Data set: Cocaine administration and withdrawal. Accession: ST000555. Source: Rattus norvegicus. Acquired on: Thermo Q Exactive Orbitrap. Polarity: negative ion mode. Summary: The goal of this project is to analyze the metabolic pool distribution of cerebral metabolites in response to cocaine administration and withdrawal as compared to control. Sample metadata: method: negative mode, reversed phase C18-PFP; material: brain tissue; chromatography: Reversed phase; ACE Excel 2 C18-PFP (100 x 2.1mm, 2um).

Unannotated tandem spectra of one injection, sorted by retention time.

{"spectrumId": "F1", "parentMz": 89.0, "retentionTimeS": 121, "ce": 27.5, "mz": [59.0, 70.9, 75.1, 88.8], "rel": [4, 3, 1, 999]}

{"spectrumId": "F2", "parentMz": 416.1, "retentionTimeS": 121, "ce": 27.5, "mz": [206.0, 223.1, 292.1, 293.2, 335.1, 336.1, 337.2, 354.0, 355.0, 372.0, 381.2, 397.9, 399.1], "rel": [70, 163, 999, 31, 31, 516, 34, 106, 57, 119, 85, 259, 447]}

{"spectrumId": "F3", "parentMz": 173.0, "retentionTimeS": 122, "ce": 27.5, "mz": [79.9, 93.0, 94.2, 109.0, 129.1, 131.0, 146.0, 154.0, 155.0, 173.0], "rel": [74, 313, 14, 38, 11, 14, 54, 49, 13, 999]}

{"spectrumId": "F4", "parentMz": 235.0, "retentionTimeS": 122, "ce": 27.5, "mz": [74.0, 160.0, 191.0], "rel": [82, 999, 549]}

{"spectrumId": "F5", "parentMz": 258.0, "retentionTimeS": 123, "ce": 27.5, "mz": [81.0, 178.1, 179.0], "rel": [70, 999, 83]}

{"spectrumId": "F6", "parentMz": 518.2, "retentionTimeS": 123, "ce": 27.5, "mz": [194.0], "rel": [999]}

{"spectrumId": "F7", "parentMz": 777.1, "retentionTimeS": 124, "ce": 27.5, "mz": [258.0, 518.1], "rel": [999, 82]}

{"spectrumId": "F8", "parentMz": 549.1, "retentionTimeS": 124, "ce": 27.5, "mz": [190.1, 192.0, 196.1, 238.0, 284.0, 309.6, 310.2, 343.2, 352.0, 353.2, 354.2, 358.2, 359.1, 387.0, 388.1, 446.1, 490.4, 531.2], "rel": [304, 238, 258, 74, 83, 81, 121, 219, 452, 115, 790, 999, 46, 880, 57, 55, 119, 59]}

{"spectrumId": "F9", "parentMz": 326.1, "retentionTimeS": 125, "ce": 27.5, "mz": [164.0, 236.0, 266.0, 278.0, 308.0], "rel": [179, 999, 58, 509, 42]}

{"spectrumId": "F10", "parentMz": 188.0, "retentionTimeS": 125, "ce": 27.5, "mz": [144.0], "rel": [999]}

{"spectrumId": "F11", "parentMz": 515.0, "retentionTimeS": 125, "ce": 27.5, "mz": [164.0, 188.0, 236.1, 278.1, 326.1], "rel": [52, 999, 125, 45, 721]}

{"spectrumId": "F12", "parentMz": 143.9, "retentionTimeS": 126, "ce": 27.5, "mz": [144.1], "rel": [999]}
